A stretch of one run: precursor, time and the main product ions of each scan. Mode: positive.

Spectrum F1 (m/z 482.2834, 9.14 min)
362.190 100
378.218 65
377.213 60
284.141 45
363.196 37
300.173 30
466.248 25
379.224 24
285.145 20
298.160 13
467.256 12
482.286 10
196.116 7
376.205 7
299.156 6
286.144 5
284.098 5
274.159 5
301.178 4

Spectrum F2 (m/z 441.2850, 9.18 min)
295.174 100
277.162 92
179.049 51
279.156 26
231.169 21
296.176 21
297.218 20
216.887 17
439.351 16
302.213 15
208.170 15
421.343 14
283.168 14
307.217 14
188.152 13
251.196 13
439.302 13
197.076 11
217.154 11
234.153 11
392.343 11
355.273 11
413.321 10
225.022 10
219.140 10
407.934 9
205.122 9
243.175 8
297.165 7
353.305 6
236.162 6
278.919 5

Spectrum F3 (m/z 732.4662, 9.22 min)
732.470 100
365.362 40
364.354 38
672.448 35
366.356 29
729.495 27
728.484 23
674.441 22
345.185 15
207.038 13
589.508 13
330.229 12
271.257 12
671.081 12
277.136 12
478.314 12
184.070 11
306.170 11
580.319 11
386.344 11
317.250 10
368.346 10
321.241 10
564.362 10
232.105 10
301.213 9
463.263 9
591.531 9
729.998 9
263.236 9
713.716 9
479.203 9
288.157 9
500.284 8
272.113 8
561.419 8

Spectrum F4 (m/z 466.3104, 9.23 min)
293.188 100
371.234 35
190.091 31
294.204 22
294.245 22
283.266 18
445.350 15
195.117 15
269.229 12
365.359 12
174.912 12
227.116 11
330.095 11
411.249 10
430.780 10
229.003 10
260.983 10
270.298 9
464.321 9
321.819 8
313.004 8
365.178 7
294.893 6
374.454 5

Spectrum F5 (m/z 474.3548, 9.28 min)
474.353 100
362.232 55
239.113 17
275.089 13
250.107 13
185.883 11
308.296 11
313.261 11
364.216 10
359.172 10
206.118 9
270.140 9
370.263 9
195.072 8
219.092 7
219.070 6
393.248 4

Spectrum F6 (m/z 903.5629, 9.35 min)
661.305 100
575.263 79
903.553 58
662.313 43
597.489 38
576.271 34
547.270 31
607.259 27
885.548 25
886.573 19
871.536 17
305.983 17
599.502 16
609.266 16
605.229 15
901.558 15
515.251 15
548.318 14
577.269 14
413.267 14
589.244 13
315.147 13
601.539 12
427.123 12
901.895 12
625.261 12
663.294 12
887.738 11
243.094 11
539.370 11
516.240 11
568.299 11
523.471 10
548.286 10
619.533 10
492.269 10

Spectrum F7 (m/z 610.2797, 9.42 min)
295.206 100
296.212 24
610.275 17
356.115 9
554.227 7
297.214 6
189.127 5
323.163 5
281.157 4
443.289 4
217.124 4

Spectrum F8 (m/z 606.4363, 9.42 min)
295.207 100
276.161 63
434.288 30
606.436 29
336.179 22
258.147 18
323.169 18
277.157 17
322.163 15
382.181 13
235.134 12
443.299 12
356.114 11
227.135 11
189.128 10
189.148 10
277.923 10
258.224 10
364.173 9
177.086 9
571.278 9
297.197 9
234.152 8
337.192 8
289.079 8
494.315 8
179.117 8
259.154 8
401.074 8
435.288 8
190.134 7
276.221 7
263.128 7
172.981 7
434.326 7
367.082 7

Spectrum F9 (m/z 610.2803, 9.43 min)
295.204 100
296.211 24
356.112 15
281.152 12
610.284 10
217.160 10
276.164 8
235.134 8
608.327 6
443.289 6
219.124 5
238.130 5
607.411 5
205.158 4
497.282 4
608.485 4
357.119 4
275.130 4

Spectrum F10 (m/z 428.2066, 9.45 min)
428.205 100
316.083 63
260.021 32
191.143 30
372.146 28
192.148 15
317.082 15
394.354 9
411.361 9
373.146 9
205.157 7
261.027 6
318.078 6
410.250 6
191.171 5
165.067 5
221.006 4
281.190 4
226.164 4
393.031 4
185.139 4
241.199 4
257.205 4
320.245 4
288.272 4
189.165 4
370.243 3
242.101 3
262.007 3
375.218 3

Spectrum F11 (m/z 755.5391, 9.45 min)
696.516 100
755.539 96
184.075 92
627.479 83
565.471 80
204.130 77
709.033 73
412.324 72
331.202 70
371.256 70
343.769 68
345.222 68
550.220 68
591.503 66
689.444 62
500.321 61
412.281 59
189.133 56
556.507 56
395.228 56
408.305 56
376.255 55
421.358 53
618.300 53
502.275 53
586.294 53
618.259 52
295.115 51
409.823 51
315.013 50
753.552 50
389.240 50
279.233 48
456.517 48
583.382 48
618.451 48

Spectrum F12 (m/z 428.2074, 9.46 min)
428.207 100
316.081 79
191.142 47
372.143 45
260.020 36
317.083 22
411.356 20
393.346 12
318.080 11
412.366 11
374.141 10
261.023 9
373.146 6
192.148 5
262.020 5
331.303 5
201.126 4
261.223 4
369.318 4
299.231 4
238.226 4
303.263 4
217.157 4
247.241 4
175.110 4
253.194 4
206.160 4
233.232 4
177.128 4
367.366 3

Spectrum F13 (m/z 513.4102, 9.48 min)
513.413 100
511.296 13
268.168 5
231.093 5
225.056 4
241.762 4
510.324 4
301.040 4
289.232 4
193.123 4
458.152 4
371.077 4
314.213 4
497.047 4
371.193 3
293.080 3
309.191 3
494.406 3
495.448 3
325.168 3
336.709 2
481.193 2
203.103 2
295.835 2
456.001 2
511.127 2
480.201 2

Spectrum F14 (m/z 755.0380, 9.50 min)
233.174 100
622.422 78
505.338 74
300.061 65
506.337 64
585.338 62
389.336 59
447.296 57
291.218 55
591.256 55
434.112 52
737.564 51
197.118 48
621.417 47
436.243 45
594.544 45
604.420 45
381.274 44
564.394 44
692.453 44
753.458 43
583.377 43
737.494 43
474.157 42
367.270 42
719.310 42
328.843 41
415.036 41
753.016 40
313.193 40
419.286 40
396.309 39
435.331 39
411.361 38
469.369 38
445.328 37

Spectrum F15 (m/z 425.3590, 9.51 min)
425.360 100
372.142 12
314.185 10
316.073 8
370.242 7
355.228 7
188.149 6
315.186 5
215.108 5
191.146 5
367.273 4
310.708 4
242.068 4
208.018 4
369.258 4
408.282 4
260.012 4
191.084 3
239.120 3
243.096 3
299.178 3
261.172 3
397.151 3
199.147 3
325.253 3
175.145 3
193.090 3
356.220 2
232.130 2
270.106 2
422.277 2
313.056 2

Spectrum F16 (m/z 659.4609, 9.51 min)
659.456 100
599.446 22
657.435 21
577.457 21
465.329 15
547.331 11
333.155 10
573.294 10
381.175 10
195.102 9
415.228 9
295.111 8
407.140 8
234.118 8
600.435 8
353.208 7
305.846 7
396.195 7
402.903 7
368.702 7
381.282 6
386.232 6
443.347 6
247.095 6
253.127 6
605.449 6
645.216 6
321.109 6
217.110 6
335.211 6
445.335 6
656.413 5
298.167 5
417.202 5
560.243 5
600.391 5

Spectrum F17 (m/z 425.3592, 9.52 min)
425.360 100
314.187 17
370.248 12
355.234 11
316.090 11
369.304 8
191.140 6
212.232 6
343.178 6
300.161 6
209.089 6
241.193 5
258.017 5
315.183 5
423.340 5
297.169 5
225.158 4
236.982 4
265.152 4
289.218 4
423.386 4
175.142 3
198.088 3
317.091 2

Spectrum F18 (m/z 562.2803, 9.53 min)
247.206 100
282.280 37
310.310 24
248.208 19
562.283 18
356.108 13
506.217 9
281.294 9
189.127 6
327.334 5
299.304 5
395.296 4

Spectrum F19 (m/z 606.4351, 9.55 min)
322.166 100
606.429 34
323.167 33
276.160 21
304.151 21
277.161 19
434.294 16
263.125 11
546.405 9
203.182 8
235.136 8
430.321 7
547.409 7
435.291 6
298.130 6
604.485 6
547.283 6
603.398 6
394.230 5
305.154 5
417.284 5
286.143 5
230.155 5
258.155 5
391.332 5
475.261 4
495.325 4
389.285 4
479.385 4
533.334 4
210.071 4
345.177 4
217.124 4
306.161 4
439.998 4

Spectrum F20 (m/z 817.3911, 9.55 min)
649.390 100
817.388 43
650.394 22
651.408 10
439.182 9
713.340 8
765.389 8
181.099 7
815.541 7
604.717 6
219.175 6
746.389 6
707.516 6
301.121 5
492.159 5
539.146 5
440.172 5
220.144 5
429.295 5
544.250 5
370.258 5
650.633 5
748.373 5
428.282 5
405.298 4
470.278 4
521.399 4
537.201 4
391.213 4
813.628 4

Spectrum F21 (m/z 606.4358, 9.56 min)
322.164 100
304.156 27
276.157 27
434.294 26
323.168 20
277.162 14
258.147 12
187.153 8
217.120 8
305.158 7
435.295 7
546.411 7
559.458 6
280.155 5
416.288 5
541.444 5
388.278 5
190.168 5
192.067 5
430.311 5
547.298 4
247.169 4
190.130 4
494.312 4
216.140 4
573.271 4
219.135 4
263.125 4

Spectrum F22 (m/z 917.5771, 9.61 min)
551.266 100
639.276 100
917.579 65
552.269 44
638.272 24
640.295 22
830.577 21
641.270 19
553.285 19
607.262 15
831.562 14
306.039 12
584.694 11
682.044 10
794.054 10
229.120 10
693.604 10
748.562 10
526.306 9
579.259 9
537.470 9
285.127 9
561.237 9
449.232 9
886.557 9
465.330 8
658.971 8
228.043 8
498.304 8
464.109 8
443.182 8
271.148 8
417.199 7
482.252 7
353.111 7
505.997 7

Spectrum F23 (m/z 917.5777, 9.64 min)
551.263 100
639.281 68
552.272 48
917.574 37
640.297 19
638.271 16
830.571 16
553.278 8
887.559 7
886.548 7
606.241 7
641.295 6
831.568 6
908.359 6
200.065 6
607.286 5
537.253 5
729.333 5
881.484 5
605.527 5
334.168 5
585.933 5
610.236 5
579.263 5
915.553 5
914.592 5
259.188 5
601.516 5
534.479 5
789.973 4
554.255 4
312.065 4
353.755 4
415.195 4
601.547 4
889.591 4

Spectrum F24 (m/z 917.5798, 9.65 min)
551.265 100
639.281 46
917.580 40
552.265 33
640.284 22
830.581 14
471.246 13
415.171 13
831.596 8
416.179 7
553.277 7
527.297 7
789.985 7
641.249 6
553.239 5
601.232 5
885.551 5
638.277 5
554.259 5
859.563 5
322.271 4
606.247 4
551.202 4
623.223 4
446.213 4
527.340 4
258.936 4
471.334 4
753.034 4
297.061 4
635.455 4

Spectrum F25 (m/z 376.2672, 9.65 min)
294.186 100
376.268 44
279.215 12
374.220 10
217.103 10
270.233 9
209.137 9
305.146 9
210.182 9
228.152 8
358.265 8
250.163 8
229.099 7
197.131 6
363.202 5
295.184 5

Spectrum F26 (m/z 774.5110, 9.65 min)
774.509 100
184.073 23
714.500 15
334.163 15
715.499 14
772.491 11
329.183 7
233.181 6
306.173 6
215.162 5
335.167 5
693.990 5
718.482 5
771.472 5
355.064 5
192.995 5
341.235 5
419.250 5
271.138 5
293.170 5
662.405 5
573.464 4
214.012 4
412.272 4
204.175 4
491.244 4
297.138 4
353.193 4
199.201 4
725.280 4
446.206 4
598.412 4
606.424 4
351.175 4
633.542 4
387.259 4

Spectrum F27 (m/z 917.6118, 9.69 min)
415.175 100
527.300 97
471.237 81
581.240 38
619.289 29
416.179 25
675.352 23
528.305 22
551.262 21
563.224 20
639.275 20
472.243 19
552.271 15
731.418 15
676.359 13
750.548 13
583.361 12
564.228 12
732.421 11
582.246 11
620.292 10
640.288 9
637.301 9
639.428 7
751.558 7
529.304 6
584.366 5
830.591 5
787.483 5
553.270 4
733.426 4
638.294 4

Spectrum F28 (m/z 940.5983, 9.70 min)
940.598 100
472.239 7
582.242 5
528.302 4
529.302 3
527.305 3
471.237 3
676.355 3
583.239 3
641.435 3
733.412 3
585.368 3
530.307 3
564.230 2
639.308 2
565.217 2
640.314 2
620.300 2
220.177 2
621.291 2
938.603 2
416.180 2
677.361 2
417.175 2
734.422 2
581.232 2
619.275 2
342.168 2
415.165 2
473.239 2
661.259 1
732.425 1
219.139 1
348.157 1
380.214 1
695.378 1

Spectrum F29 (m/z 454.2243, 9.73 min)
269.226 100
213.165 50
227.177 41
270.232 41
199.148 31
454.218 28
167.991 26
437.206 24
436.211 24
337.235 21
403.233 20
201.173 19
380.426 18
416.847 17
189.129 17
230.000 17
287.241 15
228.998 14
406.439 14
175.014 12
236.014 12
251.090 12
335.149 12
402.231 11
405.312 8
165.170 8
239.932 8
229.184 7
323.266 7
393.999 6
325.140 5

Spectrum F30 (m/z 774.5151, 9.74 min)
774.512 100
334.173 22
714.491 21
772.502 18
352.176 14
355.080 9
313.203 8
195.100 8
603.538 8
619.406 7
505.336 7
467.270 7
298.290 7
447.289 7
184.074 7
389.052 6
230.204 6
304.150 6
518.277 6
334.314 6
293.109 6
233.231 6
267.005 6
629.396 6
633.221 6
329.199 6
515.029 6
181.104 6
621.445 6
605.246 5
715.514 5
487.333 5
771.576 5
242.151 5
604.454 5
335.181 5

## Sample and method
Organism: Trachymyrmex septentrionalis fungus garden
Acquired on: maXis
Material: fungus garden
Extract: dichloromethane/methanol
Method: C18 reversed phase, ESI, maXis Q-TOF
Data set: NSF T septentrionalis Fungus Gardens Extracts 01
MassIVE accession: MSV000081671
